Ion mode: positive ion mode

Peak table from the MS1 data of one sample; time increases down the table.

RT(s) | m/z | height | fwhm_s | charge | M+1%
1076 | 453.778 | 7.0e1 | 10 | - | -
1076 | 112.960 | 6.3e1 | 17 | - | -
1076 | 140.957 | 5.7e1 | 11 | - | -
1076 | 199.983 | 4.4e1 | 8 | - | -
1077 | 156.968 | 8.1e1 | 9 | - | -
1077 | 126.962 | 5.3e1 | 10 | - | -
1077 | 312.880 | 5.2e1 | 3 | - | -
1077 | 371.790 | 4.2e1 | 8 | - | -
1077 | 416.785 | 3.7e1 | 3 | - | -
1077 | 304.885 | 9.8e1 | 10 | - | -
1077 | 404.797 | 3.8e1 | 7 | - | -
1077 | 146.976 | 3.8e1 | 5 | - | -
1078 | 147.968 | 1.0e2 | 14 | - | -
1078 | 180.987 | 4.6e1 | 10 | - | -
1078 | 275.885 | 1.0e2 | 14 | - | -
1078 | 110.519 | 7.1e1 | 14 | - | -
1078 | 263.865 | 6.4e1 | 10 | - | -
1078 | 276.892 | 6.2e1 | 8 | - | -
1078 | 371.782 | 5.2e1 | 6 | - | -
1078 | 373.782 | 3.9e1 | 6 | - | -
1078 | 312.886 | 3.6e1 | 7 | - | -
1079 | 138.993 | 4.8e1 | 6 | - | -
1079 | 174.954 | 3.4e1 | 5 | - | -
1079 | 142.962 | 1.3e2 | 20 | - | -
1079 | 259.887 | 8.5e1 | 6 | - | -
1079 | 152.996 | 4.2e1 | 5 | - | -
1080 | 481.708 | 3.9e1 | 5 | - | -
1080 | 131.970 | 3.5e1 | 11 | - | -
1080 | 230.878 | 3.4e1 | 11 | - | -
1081 | 254.854 | 9.5e1 | 5 | - | -
1081 | 126.967 | 4.5e1 | 6 | - | -
1081 | 139.964 | 1.3e2 | 22 | - | -
1081 | 247.941 | 7.0e1 | 9 | - | -
1081 | 200.995 | 3.2e1 | 5 | - | -
1082 | 363.784 | 1.3e2 | 16 | - | -
1082 | 363.788 | 1.3e2 | 5 | - | -
1082 | 114.966 | 1.2e2 | 23 | - | -
1082 | 285.886 | 6.9e1 | 5 | - | -
1082 | 480.712 | 6.3e1 | 13 | - | -
1082 | 318.790 | 6.0e1 | 7 | - | -
1082 | 509.709 | 4.0e1 | 8 | - | -
1083 | 259.884 | 8.2e1 | 8 | - | -
1084 | 115.967 | 7.0e1 | 14 | - | -
1084 | 288.888 | 5.1e1 | 6 | - | -
1084 | 244.869 | 4.6e1 | 16 | - | -
1085 | 143.961 | 6.0e1 | 10 | - | -
1086 | 509.719 | 4.4e1 | 5 | - | -
1087 | 125.963 | 3.6e1 | 9 | - | -
1088 | 304.888 | 4.7e1 | 3 | - | -
1092 | 287.883 | 8.4e1 | 7 | - | -
1093 | 142.960 | 7.8e1 | 20 | - | -
1093 | 102.014 | 3.2e1 | 11 | - | -
1095 | 143.957 | 4.5e1 | 2 | - | -
1095 | 263.860 | 3.7e1 | 4 | - | -
1098 | 143.961 | 4.5e1 | 3 | - | -
1105 | 145.927 | 3.2e1 | 4 | - | -
1107 | 263.863 | 3.4e1 | 20 | - | -
1109 | 258.878 | 5.8e1 | 7 | - | -
1109 | 145.928 | 4.4e1 | 3 | - | -
1111 | 114.964 | 3.3e1 | 5 | - | -
1115 | 143.959 | 6.1e1 | 17 | - | -
1116 | 246.857 | 4.4e1 | 8 | - | -
1117 | 145.930 | 4.6e1 | 14 | - | -
1119 | 139.961 | 3.5e1 | 2 | - | -
1120 | 258.877 | 4.1e1 | 5 | - | -
1123 | 146.936 | 5.7e1 | 28 | - | -
1130 | 145.930 | 4.2e1 | 6 | - | -
1138 | 146.939 | 4.2e1 | 3 | - | -
1138 | 145.934 | 5.3e1 | 7 | - | -
1140 | 145.928 | 5.4e1 | 16 | - | -
1142 | 106.992 | 3.4e1 | 31 | - | -
1148 | 117.934 | 7.0e1 | 57 | - | -
1148 | 146.938 | 4.2e1 | 8 | - | -
1150 | 107.951 | 4.4e1 | 38 | - | -
1155 | 146.935 | 5.3e1 | 29 | - | -
1155 | 107.949 | 3.3e1 | 5 | - | -
1159 | 145.928 | 5.3e1 | 9 | - | -
1161 | 128.947 | 6.8e1 | 11 | - | -
1161 | 126.937 | 3.4e1 | 9 | - | -
1163 | 106.989 | 3.2e1 | 7 | - | -
